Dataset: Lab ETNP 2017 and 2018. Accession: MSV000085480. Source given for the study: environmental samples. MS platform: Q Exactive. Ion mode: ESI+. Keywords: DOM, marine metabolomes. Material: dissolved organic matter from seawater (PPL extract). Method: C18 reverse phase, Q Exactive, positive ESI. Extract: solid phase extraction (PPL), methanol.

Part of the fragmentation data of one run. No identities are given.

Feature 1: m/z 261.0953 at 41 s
ProductMz | RelativeIntensity
:--- | :---
83.0494 | 0.01
97.0287 | 0.02
113.0600 | 0.01
127.0866 | 0.01
139.0868 | 0.02
156.9545 | 0.02
171.0633 | 0.03
201.1242 | 0.02
217.1341 | 0.01
219.1355 | 0.02
229.0683 | 0.02
229.1189 | 0.01
231.0847 | 0.01
261.0947 | 1.00

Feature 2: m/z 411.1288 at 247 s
ProductMz | RelativeIntensity
:--- | :---
227.1071 | 0.29
241.1229 | 0.26
259.0958 | 0.26
269.1180 | 0.26
287.1290 | 0.25
301.1083 | 0.25
329.1394 | 0.29
347.1120 | 0.32
347.1498 | 0.25
375.1476 | 0.36
379.1539 | 0.26
393.1207 | 0.28
393.1649 | 0.51
411.1265 | 1.00

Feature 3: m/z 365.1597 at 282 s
ProductMz | RelativeIntensity
:--- | :---
213.1272 | 0.23
241.1226 | 0.30
273.1139 | 0.24
287.1295 | 0.27
301.1092 | 0.24
301.1448 | 0.44
319.1183 | 0.26
319.1561 | 0.28
329.1395 | 0.31
333.1057 | 0.33
333.1443 | 0.37
347.1144 | 0.33
347.1527 | 0.46
365.1624 | 1.00

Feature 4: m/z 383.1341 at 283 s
ProductMz | RelativeIntensity
:--- | :---
189.0912 | 0.67
215.1068 | 0.67
241.1229 | 0.67
245.1176 | 0.77
259.0958 | 0.67
277.1077 | 0.64
287.1288 | 0.70
301.1437 | 0.99
319.1189 | 1.00
319.1555 | 0.76
337.1296 | 0.65
347.1511 | 0.90
365.1249 | 0.82
365.1616 | 0.87

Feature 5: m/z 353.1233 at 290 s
ProductMz | RelativeIntensity
:--- | :---
201.0910 | 0.21
215.1069 | 0.27
229.1225 | 0.32
243.1011 | 0.21
243.1385 | 0.22
257.1173 | 0.21
271.1335 | 0.27
289.1441 | 0.37
307.1187 | 0.21
317.1392 | 0.37
321.1435 | 0.22
335.1130 | 0.28
335.1512 | 0.48
353.1212 | 1.00

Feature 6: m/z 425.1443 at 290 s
ProductMz | RelativeIntensity
:--- | :---
109.0649 | 0.74
213.0912 | 0.69
227.1066 | 0.70
231.1015 | 0.69
269.1175 | 0.79
301.1078 | 0.74
315.1239 | 0.73
343.1182 | 0.75
343.1550 | 0.86
361.1264 | 0.89
361.1689 | 0.74
389.1630 | 0.72
407.1338 | 0.93
407.1801 | 1.00

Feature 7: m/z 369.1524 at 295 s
ProductMz | RelativeIntensity
:--- | :---
161.0964 | 0.32
203.1070 | 0.30
217.1223 | 0.33
231.1015 | 0.36
245.1174 | 0.43
259.1337 | 0.34
273.1130 | 0.41
287.1283 | 0.54
291.1242 | 0.39
305.1389 | 0.51
323.1502 | 0.29
333.1343 | 0.54
351.1460 | 0.62
369.1531 | 1.00

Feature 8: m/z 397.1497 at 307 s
ProductMz | RelativeIntensity
:--- | :---
213.0923 | 0.24
227.1075 | 0.24
273.1110 | 0.32
287.1268 | 0.27
291.1244 | 0.25
301.1060 | 0.27
315.1215 | 0.28
319.1169 | 0.28
333.1322 | 0.40
351.1424 | 0.30
361.1262 | 0.30
361.1642 | 0.29
379.1375 | 0.63
397.1450 | 1.00

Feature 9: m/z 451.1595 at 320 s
ProductMz | RelativeIntensity
:--- | :---
95.0494 | 0.12
109.0655 | 0.11
123.0805 | 0.11
253.1210 | 0.11
341.1374 | 0.12
369.1346 | 0.11
369.1724 | 0.11
387.1375 | 0.13
387.1792 | 0.12
405.1519 | 0.11
415.1357 | 0.11
415.1828 | 0.12
433.1418 | 0.20
451.1546 | 1.00

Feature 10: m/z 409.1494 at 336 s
ProductMz | RelativeIntensity
:--- | :---
257.1175 | 0.16
285.1132 | 0.16
285.1491 | 0.16
299.1285 | 0.16
303.1230 | 0.16
313.1444 | 0.17
331.1180 | 0.15
331.1554 | 0.15
345.1342 | 0.16
345.1707 | 0.20
363.1411 | 0.15
373.1666 | 0.22
391.1316 | 0.21
409.1433 | 1.00

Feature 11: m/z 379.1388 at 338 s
ProductMz | RelativeIntensity
:--- | :---
157.1013 | 0.13
241.1227 | 0.19
255.1382 | 0.19
269.1539 | 0.15
273.1490 | 0.14
287.1292 | 0.13
297.1491 | 0.18
301.1442 | 0.18
315.1599 | 0.23
333.1715 | 0.16
343.1546 | 0.21
361.1283 | 0.17
361.1664 | 0.29
379.1369 | 1.00

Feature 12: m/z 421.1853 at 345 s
ProductMz | RelativeIntensity
:--- | :---
107.0855 | 0.14
109.0651 | 0.15
237.1283 | 0.15
283.1333 | 0.17
297.1488 | 0.20
311.1280 | 0.14
325.1441 | 0.16
339.1595 | 0.17
357.1717 | 0.21
375.1865 | 0.14
385.1649 | 0.25
403.1366 | 0.20
403.1788 | 0.34
421.1893 | 1.00

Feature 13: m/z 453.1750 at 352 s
ProductMz | RelativeIntensity
:--- | :---
109.0649 | 0.12
119.0860 | 0.10
173.0960 | 0.10
227.1076 | 0.09
269.1169 | 0.10
283.1325 | 0.11
329.1378 | 0.10
343.1535 | 0.10
357.1305 | 0.11
389.1587 | 0.12
417.1993 | 0.11
421.1444 | 0.10
435.1587 | 0.16
453.1728 | 1.00

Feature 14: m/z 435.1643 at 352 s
ProductMz | RelativeIntensity
:--- | :---
93.0701 | 0.07
95.0493 | 0.07
107.0860 | 0.08
138.1280 | 0.09
139.1313 | 0.09
255.1381 | 0.07
311.1273 | 0.07
325.1433 | 0.07
353.1766 | 0.07
371.1473 | 0.09
371.1913 | 0.08
417.1486 | 0.13
417.1936 | 0.07
435.1617 | 1.00

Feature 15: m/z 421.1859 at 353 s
ProductMz | RelativeIntensity
:--- | :---
93.0700 | 0.16
109.0649 | 0.19
283.1335 | 0.16
297.1489 | 0.21
311.1286 | 0.16
311.1589 | 0.17
315.1591 | 0.16
339.1593 | 0.23
357.1700 | 0.29
375.1835 | 0.16
385.1630 | 0.23
403.1368 | 0.19
403.1792 | 0.36
421.1894 | 1.00

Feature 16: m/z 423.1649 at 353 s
ProductMz | RelativeIntensity
:--- | :---
109.0649 | 0.14
229.1226 | 0.14
299.1274 | 0.17
313.1430 | 0.14
317.1381 | 0.13
327.1265 | 0.14
345.1333 | 0.15
359.1494 | 0.15
359.1890 | 0.13
387.1404 | 0.13
387.1851 | 0.13
391.1360 | 0.16
405.1486 | 0.24
423.1627 | 1.00

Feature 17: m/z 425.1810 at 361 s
ProductMz | RelativeIntensity
:--- | :---
95.0492 | 0.73
173.0963 | 0.62
227.1076 | 0.78
241.1232 | 0.64
255.1025 | 0.61
259.1336 | 0.61
283.1332 | 0.71
301.1440 | 0.81
329.1387 | 0.98
343.1549 | 0.60
347.1502 | 0.74
361.1659 | 0.76
389.1585 | 0.84
407.1730 | 1.00

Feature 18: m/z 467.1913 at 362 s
ProductMz | RelativeIntensity
:--- | :---
95.0495 | 0.68
107.0857 | 0.66
109.0649 | 1.00
119.0857 | 0.65
135.0804 | 0.79
157.1015 | 0.64
159.0804 | 0.62
173.0966 | 0.73
201.0910 | 0.63
269.1187 | 0.69
283.1335 | 0.68
371.1495 | 0.65
403.1788 | 0.62
431.1667 | 0.68

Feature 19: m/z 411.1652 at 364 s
ProductMz | RelativeIntensity
:--- | :---
227.1078 | 0.20
241.1230 | 0.22
245.1177 | 0.25
255.1387 | 0.20
273.1114 | 0.20
287.1268 | 0.26
301.1429 | 0.23
315.1219 | 0.28
315.1584 | 0.24
333.1321 | 0.23
347.1484 | 0.24
375.1405 | 0.21
393.1485 | 0.31
411.1618 | 1.00

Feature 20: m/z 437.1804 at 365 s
ProductMz | RelativeIntensity
:--- | :---
109.0651 | 0.12
215.1076 | 0.10
267.1384 | 0.11
281.1176 | 0.11
295.1335 | 0.12
313.1442 | 0.12
341.1392 | 0.13
359.1496 | 0.13
373.1683 | 0.12
391.1779 | 0.13
401.1553 | 0.11
405.1574 | 0.11
419.1678 | 0.19
437.1853 | 1.00

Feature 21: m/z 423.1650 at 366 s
ProductMz | RelativeIntensity
:--- | :---
109.0650 | 0.15
171.1169 | 0.12
187.1118 | 0.12
285.1492 | 0.13
299.1283 | 0.19
313.1447 | 0.12
345.1351 | 0.14
345.1674 | 0.12
359.1485 | 0.15
359.1876 | 0.13
387.1849 | 0.14
405.1463 | 0.19
405.2007 | 0.16
423.1630 | 1.00

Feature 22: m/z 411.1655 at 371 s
ProductMz | RelativeIntensity
:--- | :---
145.1016 | 0.20
157.1012 | 0.20
173.0962 | 0.26
199.1119 | 0.22
255.1385 | 0.22
269.1173 | 0.21
273.1133 | 0.23
287.1281 | 0.25
315.1230 | 0.29
315.1591 | 0.20
333.1328 | 0.24
347.1494 | 0.20
393.1501 | 0.25
411.1620 | 1.00

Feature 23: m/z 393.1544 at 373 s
ProductMz | RelativeIntensity
:--- | :---
241.1226 | 0.14
255.1380 | 0.12
269.1532 | 0.13
283.1334 | 0.11
301.1450 | 0.11
311.1644 | 0.11
315.1230 | 0.14
315.1599 | 0.15
329.1402 | 0.12
329.1758 | 0.13
357.1704 | 0.14
375.1433 | 0.17
375.1815 | 0.23
393.1525 | 1.00

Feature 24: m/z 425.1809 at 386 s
ProductMz | RelativeIntensity
:--- | :---
135.0805 | 0.24
173.0961 | 0.30
241.1228 | 0.24
283.1336 | 0.24
301.1442 | 0.31
311.1283 | 0.24
315.1234 | 0.25
329.1389 | 0.37
347.1498 | 0.30
361.1651 | 0.24
375.1442 | 0.25
407.1727 | 0.27
407.2190 | 0.25
425.1856 | 1.00

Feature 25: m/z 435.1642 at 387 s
ProductMz | RelativeIntensity
:--- | :---
95.0492 | 0.55
107.0856 | 0.58
109.0649 | 0.57
119.0861 | 0.56
123.0809 | 0.51
157.1012 | 0.55
339.1593 | 0.55
353.1754 | 0.58
357.1703 | 0.73
371.1887 | 0.52
399.1819 | 0.80
403.1308 | 0.54
417.1508 | 0.61
417.1981 | 1.00

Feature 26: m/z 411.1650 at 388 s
ProductMz | RelativeIntensity
:--- | :---
107.0859 | 0.20
109.0651 | 0.21
173.0958 | 0.20
213.1275 | 0.21
227.1079 | 0.19
241.1228 | 0.23
245.1169 | 0.19
287.1274 | 0.25
315.1215 | 0.21
315.1589 | 0.22
333.1324 | 0.22
347.1479 | 0.20
393.1495 | 0.24
411.1613 | 1.00

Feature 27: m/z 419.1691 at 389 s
ProductMz | RelativeIntensity
:--- | :---
95.0493 | 0.07
109.0650 | 0.08
128.1070 | 0.06
159.1489 | 0.06
267.1379 | 0.06
281.1527 | 0.06
309.1479 | 0.07
355.1586 | 0.07
355.1921 | 0.06
373.1616 | 0.06
387.1396 | 0.06
401.1511 | 0.11
401.1962 | 0.09
419.1675 | 1.00

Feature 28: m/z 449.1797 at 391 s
ProductMz | RelativeIntensity
:--- | :---
95.0493 | 0.11
107.0855 | 0.10
109.0648 | 0.09
119.0853 | 0.10
123.0805 | 0.09
157.1014 | 0.09
161.0961 | 0.11
173.0973 | 0.09
211.1118 | 0.09
227.1055 | 0.09
241.1229 | 0.09
417.1495 | 0.12
431.1601 | 0.14
449.1775 | 1.00

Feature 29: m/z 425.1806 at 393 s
ProductMz | RelativeIntensity
:--- | :---
109.0649 | 0.32
203.1197 | 0.80
217.1225 | 0.36
243.1380 | 0.64
261.1491 | 0.28
287.1282 | 0.29
301.1440 | 0.29
329.1387 | 0.39
347.1497 | 0.38
361.1664 | 0.32
375.1434 | 0.29
393.1539 | 0.29
407.1676 | 0.29
425.1842 | 1.00

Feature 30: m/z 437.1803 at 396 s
ProductMz | RelativeIntensity
:--- | :---
107.0856 | 0.15
109.0649 | 0.11
119.0856 | 0.12
173.0964 | 0.11
175.1444 | 0.16
313.1449 | 0.14
341.1411 | 0.12
341.1747 | 0.13
373.1636 | 0.14
401.2032 | 0.12
405.1530 | 0.16
419.1620 | 0.14
419.2198 | 0.12
437.1804 | 1.00

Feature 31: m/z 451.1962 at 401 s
ProductMz | RelativeIntensity
:--- | :---
95.0495 | 0.62
95.0857 | 0.58
107.0856 | 0.82
109.0649 | 0.73
119.0856 | 0.61
133.1010 | 0.64
157.1012 | 0.63
165.0910 | 0.58
173.0963 | 0.57
267.1384 | 0.56
281.1545 | 0.58
341.1754 | 0.64
355.1524 | 0.56
433.1842 | 1.00

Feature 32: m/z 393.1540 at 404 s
ProductMz | RelativeIntensity
:--- | :---
109.0649 | 0.11
255.1384 | 0.15
269.1535 | 0.14
283.1335 | 0.11
297.1488 | 0.14
311.1643 | 0.13
315.1233 | 0.12
315.1597 | 0.16
329.1755 | 0.20
347.1864 | 0.12
357.1697 | 0.16
375.1422 | 0.14
375.1812 | 0.24
393.1522 | 1.00

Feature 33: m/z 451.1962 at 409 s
ProductMz | RelativeIntensity
:--- | :---
93.0700 | 0.10
95.0491 | 0.11
95.0856 | 0.11
107.0855 | 0.16
109.0647 | 0.12
133.1011 | 0.11
135.0804 | 0.13
145.1017 | 0.11
151.0753 | 0.10
355.1553 | 0.11
369.1694 | 0.12
373.1667 | 0.11
433.1835 | 0.15
451.2027 | 1.00

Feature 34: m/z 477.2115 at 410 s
ProductMz | RelativeIntensity
:--- | :---
83.0493 | 0.78
93.0699 | 1.00
95.0493 | 0.94
105.0703 | 0.77
107.0858 | 0.81
109.0647 | 0.93
119.0857 | 0.75
121.0648 | 0.77
133.1014 | 0.77
135.0805 | 1.00
149.0965 | 0.78
171.1174 | 0.71
177.0914 | 0.75
185.0967 | 0.74

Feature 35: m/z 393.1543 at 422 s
ProductMz | RelativeIntensity
:--- | :---
119.0855 | 0.14
157.1011 | 0.14
241.1224 | 0.14
255.1387 | 0.16
269.1540 | 0.17
283.1333 | 0.14
297.1492 | 0.18
315.1594 | 0.21
329.1755 | 0.21
333.1706 | 0.13
347.1860 | 0.14
357.1703 | 0.18
375.1805 | 0.28
393.1518 | 1.00

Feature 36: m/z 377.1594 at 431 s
ProductMz | RelativeIntensity
:--- | :---
157.1013 | 0.12
211.1129 | 0.10
253.1226 | 0.11
257.1169 | 0.12
271.1360 | 0.12
271.1662 | 0.11
281.1541 | 0.11
299.1646 | 0.15
313.1802 | 0.16
331.1911 | 0.15
341.1754 | 0.15
359.1483 | 0.16
359.1863 | 0.23
377.1574 | 1.00

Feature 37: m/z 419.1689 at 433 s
ProductMz | RelativeIntensity
:--- | :---
95.0492 | 0.08
107.0856 | 0.08
109.0649 | 0.07
119.0857 | 0.09
135.0805 | 0.07
159.0806 | 0.07
173.0959 | 0.07
295.1698 | 0.08
341.1756 | 0.09
355.1913 | 0.09
383.1845 | 0.08
401.1513 | 0.08
401.2000 | 0.13
419.1680 | 1.00

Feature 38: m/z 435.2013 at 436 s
ProductMz | RelativeIntensity
:--- | :---
81.0701 | 0.47
107.0858 | 0.54
109.0648 | 0.48
114.0917 | 0.60
119.0857 | 0.57
121.1014 | 0.47
123.0806 | 0.53
133.1013 | 0.48
161.0960 | 0.46
171.1174 | 0.47
339.1597 | 0.51
357.1706 | 0.54
371.1861 | 0.63
417.1906 | 1.00

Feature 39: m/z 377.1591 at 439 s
ProductMz | RelativeIntensity
:--- | :---
161.0963 | 0.12
173.0963 | 0.11
183.1167 | 0.12
211.1125 | 0.11
281.1543 | 0.13
299.1283 | 0.13
299.1649 | 0.19
313.1803 | 0.17
327.1594 | 0.12
331.1574 | 0.12
341.1758 | 0.16
359.1484 | 0.18
359.1863 | 0.23
377.1573 | 1.00

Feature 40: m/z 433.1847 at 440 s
ProductMz | RelativeIntensity
:--- | :---
95.0492 | 0.06
107.0859 | 0.09
114.0916 | 0.11
119.0858 | 0.08
123.0802 | 0.07
133.1015 | 0.06
145.1338 | 0.11
147.0807 | 0.07
157.1009 | 0.06
173.0964 | 0.06
401.1565 | 0.07
415.1644 | 0.12
415.2119 | 0.09
433.1822 | 1.00

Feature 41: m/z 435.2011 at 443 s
ProductMz | RelativeIntensity
:--- | :---
81.0702 | 0.46
95.0492 | 0.44
95.0857 | 0.47
107.0859 | 0.50
109.0648 | 0.49
119.0857 | 0.54
121.0648 | 0.47
133.1013 | 0.43
147.0810 | 0.49
215.1074 | 0.43
339.1584 | 0.42
357.1696 | 0.48
403.1786 | 0.53
417.1889 | 1.00

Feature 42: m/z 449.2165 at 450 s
ProductMz | RelativeIntensity
:--- | :---
95.0856 | 0.55
107.0857 | 0.56
109.0650 | 0.53
109.1014 | 0.48
114.0914 | 1.00
119.0857 | 0.57
121.1015 | 0.57
133.1014 | 0.54
143.0858 | 0.51
145.1338 | 1.00
157.1013 | 0.60
175.1446 | 0.66
385.2023 | 0.61
431.2104 | 0.55

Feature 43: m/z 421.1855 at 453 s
ProductMz | RelativeIntensity
:--- | :---
93.0698 | 0.10
95.0491 | 0.10
95.0856 | 0.11
107.0860 | 0.13
109.0650 | 0.11
119.0855 | 0.12
121.1016 | 0.12
145.1012 | 0.12
357.1727 | 0.10
357.2071 | 0.11
385.2034 | 0.13
389.1591 | 0.12
403.1689 | 0.16
421.1836 | 1.00

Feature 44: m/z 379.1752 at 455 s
ProductMz | RelativeIntensity
:--- | :---
119.0854 | 0.16
145.1015 | 0.17
157.1011 | 0.20
171.1171 | 0.19
255.1382 | 0.20
273.1485 | 0.19
287.1645 | 0.18
301.1436 | 0.27
315.1595 | 0.23
319.1542 | 0.21
333.1697 | 0.21
361.1628 | 0.24
361.2037 | 0.19
379.1732 | 1.00

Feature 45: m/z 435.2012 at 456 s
ProductMz | RelativeIntensity
:--- | :---
107.0856 | 0.10
109.0646 | 0.10
119.0856 | 0.14
121.1009 | 0.10
123.0803 | 0.10
131.0859 | 0.10
133.1012 | 0.10
135.0809 | 0.11
297.1489 | 0.10
311.1642 | 0.11
339.1592 | 0.12
403.1777 | 0.13
417.1873 | 0.19
435.2058 | 1.00

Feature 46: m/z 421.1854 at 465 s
ProductMz | RelativeIntensity
:--- | :---
81.0701 | 0.09
93.0701 | 0.20
95.0854 | 0.09
107.0857 | 0.10
109.0648 | 0.09
119.0858 | 0.10
173.0962 | 0.09
297.1836 | 0.09
343.1541 | 0.09
343.1898 | 0.09
389.1567 | 0.11
403.1659 | 0.13
403.2202 | 0.14
421.1821 | 1.00

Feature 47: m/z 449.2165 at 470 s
ProductMz | RelativeIntensity
:--- | :---
93.0702 | 0.17
95.0493 | 0.17
95.0857 | 0.18
105.0701 | 0.18
107.0861 | 0.22
109.0651 | 0.16
109.1014 | 0.16
119.0857 | 0.30
135.0808 | 0.18
145.1014 | 0.16
159.1171 | 0.16
417.1905 | 0.17
431.2099 | 0.26
449.2214 | 1.00

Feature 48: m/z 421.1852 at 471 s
ProductMz | RelativeIntensity
:--- | :---
81.0700 | 0.10
93.0698 | 0.09
95.0857 | 0.09
107.0855 | 0.09
109.0649 | 0.11
119.0858 | 0.11
121.1013 | 0.09
133.1012 | 0.11
343.1896 | 0.09
385.2052 | 0.10
389.1567 | 0.10
403.1685 | 0.11
403.2204 | 0.09
421.1837 | 1.00

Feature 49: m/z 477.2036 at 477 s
ProductMz | RelativeIntensity
:--- | :---
91.0543 | 0.72
93.0701 | 0.79
95.0491 | 0.61
105.0700 | 0.82
107.0856 | 0.82
119.0857 | 0.79
131.0858 | 1.00
133.1009 | 0.66
135.0805 | 0.60
143.0858 | 0.59
145.1015 | 0.57
157.1013 | 0.73
161.0962 | 0.61
173.0966 | 0.64

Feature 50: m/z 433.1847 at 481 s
ProductMz | RelativeIntensity
:--- | :---
81.0703 | 0.09
105.0701 | 0.09
107.0856 | 0.11
109.1014 | 0.10
119.0858 | 0.08
121.1013 | 0.08
133.1012 | 0.08
145.1012 | 0.11
147.0808 | 0.08
157.1010 | 0.08
163.1121 | 0.09
171.1167 | 0.08
197.1338 | 0.08
433.1789 | 1.00

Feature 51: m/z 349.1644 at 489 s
ProductMz | RelativeIntensity
:--- | :---
119.0856 | 0.18
135.0807 | 0.18
151.0757 | 0.28
187.1118 | 0.18
229.1225 | 0.19
243.1384 | 0.18
271.1696 | 0.21
285.1849 | 0.19
303.1594 | 0.18
313.1801 | 0.23
317.1751 | 0.19
331.1540 | 0.23
331.1911 | 0.42
349.1625 | 1.00

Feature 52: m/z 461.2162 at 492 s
ProductMz | RelativeIntensity
:--- | :---
95.0493 | 0.11
95.0856 | 0.13
105.0702 | 0.14
107.0858 | 0.18
109.0650 | 0.15
119.0859 | 0.15
121.0652 | 0.11
121.1013 | 0.13
133.1015 | 0.16
145.1014 | 0.13
157.1013 | 0.12
159.0808 | 0.11
161.0963 | 0.11
461.2219 | 1.00

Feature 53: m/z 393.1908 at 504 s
ProductMz | RelativeIntensity
:--- | :---
107.0856 | 0.18
119.0860 | 0.17
133.1015 | 0.23
145.1013 | 0.19
157.1009 | 0.18
159.0810 | 0.18
161.0967 | 0.19
173.0961 | 0.22
199.1114 | 0.18
283.1702 | 0.17
315.1586 | 0.18
361.1645 | 0.21
375.1783 | 0.25
393.1888 | 1.00

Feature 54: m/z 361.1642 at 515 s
ProductMz | RelativeIntensity
:--- | :---
105.0700 | 0.13
107.0856 | 0.14
127.0392 | 0.17
171.1167 | 0.15
269.1537 | 0.15
283.1331 | 0.13
283.1696 | 0.18
297.1851 | 0.13
315.1587 | 0.13
315.1964 | 0.14
329.1752 | 0.13
343.1535 | 0.13
343.1912 | 0.22
361.1622 | 1.00

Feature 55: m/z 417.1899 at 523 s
ProductMz | RelativeIntensity
:--- | :---
81.0698 | 0.08
93.0696 | 0.07
95.0489 | 0.08
95.0852 | 0.09
119.0855 | 0.07
121.1009 | 0.08
133.1013 | 0.10
147.1163 | 0.08
159.1163 | 0.08
163.1112 | 0.07
171.1160 | 0.08
399.1770 | 0.08
399.2152 | 0.07
417.1855 | 1.00

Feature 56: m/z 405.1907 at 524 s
ProductMz | RelativeIntensity
:--- | :---
81.0701 | 0.08
95.0493 | 0.08
109.1013 | 0.08
121.1015 | 0.08
123.0807 | 0.09
133.1012 | 0.09
135.0806 | 0.09
157.1017 | 0.08
327.1591 | 0.08
327.1964 | 0.09
373.1634 | 0.13
387.1740 | 0.09
387.2169 | 0.08
405.1887 | 1.00

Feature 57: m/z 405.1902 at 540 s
ProductMz | RelativeIntensity
:--- | :---
95.0494 | 0.09
95.0857 | 0.09
105.0699 | 0.09
107.0858 | 0.10
119.0854 | 0.12
121.1013 | 0.10
137.0965 | 0.10
159.1173 | 0.08
173.0963 | 0.09
327.1960 | 0.09
373.2021 | 0.10
387.1787 | 0.09
387.2173 | 0.09
405.1886 | 1.00

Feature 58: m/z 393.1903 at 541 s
ProductMz | RelativeIntensity
:--- | :---
81.0702 | 0.16
95.0856 | 0.18
107.0858 | 0.16
109.0645 | 0.19
119.0861 | 0.19
123.0806 | 0.18
133.1013 | 0.16
145.1014 | 0.15
171.1170 | 0.16
255.1384 | 0.16
315.1593 | 0.19
361.1646 | 0.16
375.1783 | 0.19
393.1884 | 1.00

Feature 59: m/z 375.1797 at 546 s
ProductMz | RelativeIntensity
:--- | :---
95.0857 | 0.10
107.0855 | 0.10
109.0651 | 0.10
119.0856 | 0.10
123.0804 | 0.09
171.1168 | 0.14
255.1379 | 0.10
283.1332 | 0.10
297.1851 | 0.11
325.1798 | 0.10
343.1531 | 0.11
357.1721 | 0.13
357.2074 | 0.14
375.1780 | 1.00

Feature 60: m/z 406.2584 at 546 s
ProductMz | RelativeIntensity
:--- | :---
81.0701 | 0.85
93.0700 | 0.83
95.0494 | 0.91
95.0857 | 0.85
107.0856 | 0.96
109.1014 | 0.84
121.1012 | 0.83
149.0963 | 0.78
157.1013 | 0.80
161.0961 | 1.00
187.1119 | 0.77
329.1749 | 0.88
375.1777 | 0.93
389.1950 | 0.89

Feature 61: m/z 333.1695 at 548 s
ProductMz | RelativeIntensity
:--- | :---
93.0698 | 0.18
107.0859 | 0.19
119.0857 | 0.23
157.1017 | 0.18
213.1282 | 0.25
227.1436 | 0.20
255.1389 | 0.18
273.1489 | 0.22
287.1641 | 0.19
287.2006 | 0.24
297.1848 | 0.19
315.1590 | 0.27
315.1957 | 0.37
333.1680 | 1.00

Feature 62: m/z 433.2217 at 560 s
ProductMz | RelativeIntensity
:--- | :---
81.0704 | 0.17
83.0494 | 0.16
93.0699 | 0.22
95.0491 | 0.16
95.0855 | 0.25
107.0858 | 0.22
119.0859 | 0.19
121.1014 | 0.18
133.1014 | 0.19
143.0706 | 0.32
145.1013 | 0.19
159.1173 | 0.21
161.1293 | 0.25
433.2254 | 1.00

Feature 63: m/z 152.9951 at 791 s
ProductMz | RelativeIntensity
:--- | :---
88.0044 | 0.19
88.9526 | 0.16
89.0022 | 1.00
97.0097 | 0.09
98.0075 | 0.46
98.0173 | 0.07
100.0145 | 0.33
101.0114 | 0.14
111.9685 | 0.70
112.0181 | 0.41
117.9597 | 0.27
129.9792 | 0.36
135.9704 | 0.17
140.9756 | 0.10

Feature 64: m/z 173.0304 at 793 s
ProductMz | RelativeIntensity
:--- | :---
90.9034 | 0.07
97.0078 | 0.02
99.0034 | 0.11
122.0195 | 0.58
131.9299 | 0.04
132.0038 | 0.16
145.0355 | 0.03
149.9407 | 0.19
150.0145 | 1.00
173.0304 | 0.05
